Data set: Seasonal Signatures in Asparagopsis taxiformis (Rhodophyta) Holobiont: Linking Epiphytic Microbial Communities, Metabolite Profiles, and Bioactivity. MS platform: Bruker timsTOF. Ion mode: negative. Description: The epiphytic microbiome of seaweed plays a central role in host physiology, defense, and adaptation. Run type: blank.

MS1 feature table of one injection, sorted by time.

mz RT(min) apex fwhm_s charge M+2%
370.8737 4.79 1.2e3 31 - -
238.9141 4.82 1.1e3 12 - -
470.8387 4.85 1.5e3 39 - -
410.8264 4.97 1.4e3 82 - -
344.8546 5.01 1.2e3 11 - -
142.9968 5.06 1.2e3 10 - -
407.0170 5.17 1.4e3 22 - -
436.8419 5.19 1.2e3 17 - -
264.9091 5.24 1.5e3 17 - -
372.8629 5.32 1.4e3 9 - -
512.9816 5.32 1.3e3 17 - -
184.9682 5.40 1.2e3 16 - -
500.2028 5.42 1.6e3 5 - -
540.8103 5.42 1.5e3 7 - -
718.3160 5.42 1.3e3 9 - -
573.7977 5.59 1.3e3 31 - -
308.8857 5.61 1.4e3 16 - -
344.8547 5.63 1.2e3 5 - -
160.9501 5.64 1.2e3 7 - -
286.8917 5.64 1.1e3 10 - -
405.8481 5.68 1.5e3 58 - -
414.8507 5.75 1.4e3 34 - -
436.8414 5.83 1.5e3 40 - -
286.8915 5.85 1.4e3 8 - -
478.8277 5.92 1.4e3 8 - -
142.9967 5.95 1.4e3 18 - -
134.9732 5.95 1.4e3 9 - -
482.8720 5.97 1.4e3 8 - -
531.8091 6.00 1.4e3 28 - -
164.9786 6.00 1.2e3 10 - -
160.9496 6.06 1.5e3 29 - -
528.8046 6.07 1.3e3 24 - -
579.8125 6.07 1.3e3 14 - -
114.9344 6.11 1.4e3 24 - -
482.8720 6.12 1.2e3 16 - -
370.8746 6.12 1.1e3 12 - -
410.8264 6.16 1.4e3 45 - -
584.7921 6.18 1.4e3 20 - -
662.7698 6.18 1.4e3 9 - -
579.8131 6.29 1.3e3 14 - -
